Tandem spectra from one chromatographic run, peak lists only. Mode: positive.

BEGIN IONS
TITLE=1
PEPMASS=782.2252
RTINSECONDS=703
117.091 48
186.123 42
233.173 37
380.243 49
389.251 58
409.269 55
438.289 90
447.294 60
467.309 81
467.813 48
496.333 79
496.835 35
505.335 49
525.352 100
525.855 41
554.375 45
554.876 44
563.378 46
583.393 42
621.421 47
679.461 49
737.503 63
END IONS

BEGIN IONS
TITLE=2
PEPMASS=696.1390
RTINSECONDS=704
87.044 8
117.090 12
233.177 6
380.248 6
387.235 5
409.265 10
409.771 6
437.280 6
438.291 9
447.290 7
467.307 12
495.322 6
496.329 10
505.332 6
525.357 6
533.339 6
554.376 6
563.374 7
621.418 9
679.463 9
692.801 9
696.136 100
END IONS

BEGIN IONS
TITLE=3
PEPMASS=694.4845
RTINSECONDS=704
87.044 54
117.090 68
175.134 61
249.061 58
305.088 33
365.138 37
389.252 59
409.766 36
417.248 33
423.190 37
438.287 44
447.295 73
481.233 36
505.333 54
563.375 45
621.416 80
649.423 33
679.466 86
681.129 42
691.461 45
692.127 64
692.469 100
END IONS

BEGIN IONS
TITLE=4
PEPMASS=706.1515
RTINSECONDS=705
115.075 3
117.092 3
365.137 33
366.142 6
380.246 4
389.250 4
409.269 6
438.289 5
447.293 6
467.309 6
467.812 4
496.332 5
505.335 5
525.350 3
554.373 3
563.377 4
621.422 5
679.464 4
686.807 5
687.138 5
687.474 3
706.153 100
END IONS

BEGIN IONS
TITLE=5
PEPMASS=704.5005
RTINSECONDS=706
115.074 11
117.091 17
157.103 11
175.133 19
365.137 100
366.140 12
380.247 14
389.251 25
409.268 25
438.288 26
447.293 31
466.302 11
467.310 27
467.815 15
496.332 28
505.334 26
525.352 18
525.850 11
563.377 19
621.418 22
679.462 26
680.465 12
END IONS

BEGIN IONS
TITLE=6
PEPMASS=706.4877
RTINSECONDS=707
117.091 4
175.133 4
233.176 3
365.136 21
366.139 4
380.248 4
389.251 4
409.266 5
409.770 3
438.289 5
447.293 5
467.309 5
467.813 3
496.330 5
505.335 5
525.352 4
563.379 3
621.418 5
679.460 4
686.806 3
687.140 4
706.487 100
END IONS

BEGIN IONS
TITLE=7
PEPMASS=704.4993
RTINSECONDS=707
117.092 26
175.132 19
233.174 15
365.136 100
366.139 15
380.245 24
389.252 26
409.269 30
438.289 39
438.793 20
447.294 32
467.312 34
467.812 17
496.330 27
496.833 20
505.334 30
525.353 17
525.851 15
554.375 22
563.377 25
621.417 27
679.463 39
END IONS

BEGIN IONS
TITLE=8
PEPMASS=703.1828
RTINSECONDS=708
117.092 61
175.133 44
186.124 32
331.208 32
365.137 100
380.247 62
389.250 64
409.268 71
409.770 35
438.288 89
438.789 43
447.294 78
467.310 88
467.811 35
496.332 60
505.333 60
525.352 47
525.855 34
554.373 37
563.378 56
621.418 78
679.461 80
END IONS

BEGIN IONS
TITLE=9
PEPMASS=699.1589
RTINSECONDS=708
115.076 20
117.092 38
175.132 20
233.175 23
380.245 26
389.250 35
409.267 41
438.289 37
447.294 43
466.302 20
467.311 35
496.331 24
505.333 32
525.348 22
554.374 20
563.374 30
621.421 29
679.457 27
696.139 91
696.471 100
696.804 55
697.140 38
END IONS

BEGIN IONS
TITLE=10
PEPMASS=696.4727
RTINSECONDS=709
115.074 13
117.090 22
175.133 10
233.175 14
313.198 11
351.227 14
380.243 16
389.252 13
409.269 22
438.289 29
447.296 24
466.305 10
467.310 31
467.814 14
496.333 23
505.338 17
525.353 14
554.374 17
583.397 11
621.420 10
679.467 13
696.473 100
END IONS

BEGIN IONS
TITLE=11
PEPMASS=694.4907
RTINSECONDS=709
99.080 54
115.076 55
117.092 100
157.122 45
175.134 85
233.178 58
313.199 53
380.243 51
389.248 61
409.264 82
438.290 76
438.789 69
447.295 90
467.309 53
496.330 63
505.331 88
506.339 51
525.351 56
563.380 48
621.420 63
679.463 60
692.473 45
END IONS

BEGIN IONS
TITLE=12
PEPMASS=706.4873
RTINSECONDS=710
117.091 3
351.226 2
365.136 10
380.247 3
389.251 4
409.268 5
409.770 2
438.288 5
438.789 2
447.293 5
467.309 5
467.812 3
496.332 4
496.832 2
505.334 3
525.352 3
525.858 2
554.371 2
563.376 3
621.418 3
679.461 5
706.487 100
END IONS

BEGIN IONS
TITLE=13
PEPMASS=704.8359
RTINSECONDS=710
117.091 47
157.121 25
175.133 38
186.124 32
351.224 25
365.136 100
380.247 44
389.252 61
409.268 61
409.768 31
438.290 79
438.790 32
447.293 81
467.309 66
467.810 34
496.330 58
505.334 66
525.353 45
554.376 39
563.378 49
621.420 55
679.461 70
END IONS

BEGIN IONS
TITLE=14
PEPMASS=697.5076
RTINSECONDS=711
117.091 74
175.133 52
186.125 38
233.175 38
371.240 34
380.248 80
380.749 32
389.251 69
409.267 80
438.286 88
438.791 51
447.291 80
467.309 97
496.333 100
496.834 39
505.334 84
525.357 73
554.374 33
554.868 32
563.376 50
621.426 38
679.462 49
END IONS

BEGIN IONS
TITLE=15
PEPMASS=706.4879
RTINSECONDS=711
117.091 2
175.132 2
186.124 2
365.137 6
380.247 3
389.251 4
409.268 4
438.289 5
438.789 2
447.294 5
467.309 5
467.813 3
496.332 4
496.834 2
505.334 4
525.352 3
525.855 2
554.374 2
563.378 3
621.419 3
679.463 4
706.488 100
END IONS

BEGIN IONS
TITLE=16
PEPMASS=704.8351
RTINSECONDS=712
117.091 61
175.133 41
186.125 41
365.137 100
380.246 64
389.251 79
409.268 79
409.770 34
438.289 98
438.791 43
447.293 93
467.311 91
467.814 47
496.332 77
496.832 41
505.335 62
525.351 61
554.374 47
563.378 65
621.421 72
679.461 85
680.464 35
END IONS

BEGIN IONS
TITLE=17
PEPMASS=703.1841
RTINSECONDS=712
117.091 65
175.133 52
186.125 42
313.199 39
365.136 48
380.246 69
389.252 83
409.268 97
409.769 46
438.290 89
438.792 55
447.293 98
467.309 92
467.811 50
496.332 89
496.833 41
505.335 82
525.353 75
554.372 42
563.377 78
621.422 72
679.462 100
END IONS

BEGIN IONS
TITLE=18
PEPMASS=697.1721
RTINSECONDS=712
117.091 72
157.104 28
175.133 42
186.124 46
233.176 36
351.223 32
380.247 43
389.252 64
409.269 100
438.289 85
438.791 48
447.294 84
467.311 77
467.811 39
496.331 53
496.832 36
505.337 50
525.352 54
554.373 37
563.374 32
621.417 43
679.456 32
END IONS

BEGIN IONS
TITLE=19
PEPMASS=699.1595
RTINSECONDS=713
117.091 94
157.103 37
157.122 38
175.132 60
186.125 38
233.175 42
351.227 42
380.247 61
389.252 68
409.268 88
409.768 41
438.290 100
438.791 40
447.294 97
467.310 91
496.332 75
505.334 75
525.353 55
554.374 46
563.377 64
621.422 72
679.463 59
END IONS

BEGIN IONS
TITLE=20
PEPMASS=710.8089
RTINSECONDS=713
365.136 18
366.140 5
679.467 2
706.488 4
706.823 20
707.157 100
707.490 53
707.825 21
708.160 6
708.494 2
710.812 6
END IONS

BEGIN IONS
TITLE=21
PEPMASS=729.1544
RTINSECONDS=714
365.144 2
685.429 2
686.429 2
686.815 2
706.155 82
706.355 4
706.486 100
706.821 64
707.157 30
707.279 2
707.493 14
707.825 4
725.501 7
725.835 14
726.171 7
END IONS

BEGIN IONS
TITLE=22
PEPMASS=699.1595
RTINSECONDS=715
117.091 82
157.121 28
175.133 53
186.123 33
233.175 34
313.200 35
351.228 29
380.248 50
389.252 68
409.267 80
438.288 100
438.790 33
447.293 88
467.310 84
496.333 63
496.833 33
505.335 69
525.353 42
554.375 31
563.377 50
621.422 56
679.462 60
END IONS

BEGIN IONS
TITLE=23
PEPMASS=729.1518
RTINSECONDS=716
706.153 74
706.487 100
706.823 66
707.157 35
707.487 10
707.817 5
725.167 4
725.501 18
725.833 11
726.162 7
END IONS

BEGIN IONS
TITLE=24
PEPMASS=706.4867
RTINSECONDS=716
117.091 2
175.133 2
365.135 2
380.246 2
389.250 3
409.267 4
409.769 2
438.288 4
438.790 2
447.292 4
467.309 4
467.811 2
496.331 3
496.831 2
505.334 3
525.350 3
554.372 2
563.376 3
583.394 2
621.419 3
679.462 4
706.487 100
END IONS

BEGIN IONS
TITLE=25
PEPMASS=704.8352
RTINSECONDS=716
117.091 57
175.133 45
186.124 40
365.135 51
380.246 64
389.251 77
409.267 91
409.768 38
438.287 96
438.789 47
447.293 93
467.309 92
467.810 46
496.331 79
496.831 45
505.334 74
525.351 59
525.854 38
554.374 47
563.376 66
621.419 79
679.461 100
END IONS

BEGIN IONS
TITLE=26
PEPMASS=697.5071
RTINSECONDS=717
117.091 70
175.133 48
186.124 40
233.175 40
351.226 34
380.246 59
389.251 60
409.267 84
438.289 100
438.791 46
447.291 82
467.309 88
467.812 49
496.331 52
496.833 34
505.334 60
525.352 47
525.855 32
554.372 38
563.375 37
621.420 36
679.464 34
END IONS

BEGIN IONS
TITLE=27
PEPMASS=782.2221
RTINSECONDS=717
99.081 34
117.091 45
175.132 59
380.243 48
389.251 44
409.263 75
409.766 36
438.288 63
438.792 34
447.291 60
467.310 100
467.811 48
496.331 100
505.333 47
525.353 76
554.370 53
583.895 35
679.457 50
706.153 36
706.488 45
706.818 37
737.501 42
END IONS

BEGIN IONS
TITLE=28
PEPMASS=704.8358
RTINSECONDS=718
117.091 63
175.133 50
186.124 36
351.226 34
365.136 45
380.246 57
389.251 72
409.268 81
409.770 35
438.289 100
438.791 47
447.294 93
467.310 94
467.812 40
496.331 78
496.832 41
505.335 75
525.352 62
554.374 40
563.378 65
621.419 83
679.462 88
END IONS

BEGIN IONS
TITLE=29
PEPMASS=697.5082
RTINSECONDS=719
117.091 76
175.133 46
186.124 34
233.174 38
313.198 38
380.247 66
389.250 71
409.268 94
409.769 38
438.289 100
438.791 53
447.293 90
467.309 98
467.813 46
496.330 69
496.832 45
505.336 66
525.353 60
554.373 38
563.378 49
621.421 36
679.460 36
END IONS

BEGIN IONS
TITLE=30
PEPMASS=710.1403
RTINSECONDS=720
365.136 5
706.152 7
706.488 98
706.822 100
707.157 64
707.491 22
707.826 8
708.161 2
END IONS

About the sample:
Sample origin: Homo sapiens
Acquired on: maXis
Preparation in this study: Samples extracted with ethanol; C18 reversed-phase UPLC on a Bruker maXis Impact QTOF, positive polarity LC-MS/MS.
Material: oral cavity swab
Method: C18 RP-UPLC maXis Impact positive mode
Clinical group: healthy late preterm infant
Keywords: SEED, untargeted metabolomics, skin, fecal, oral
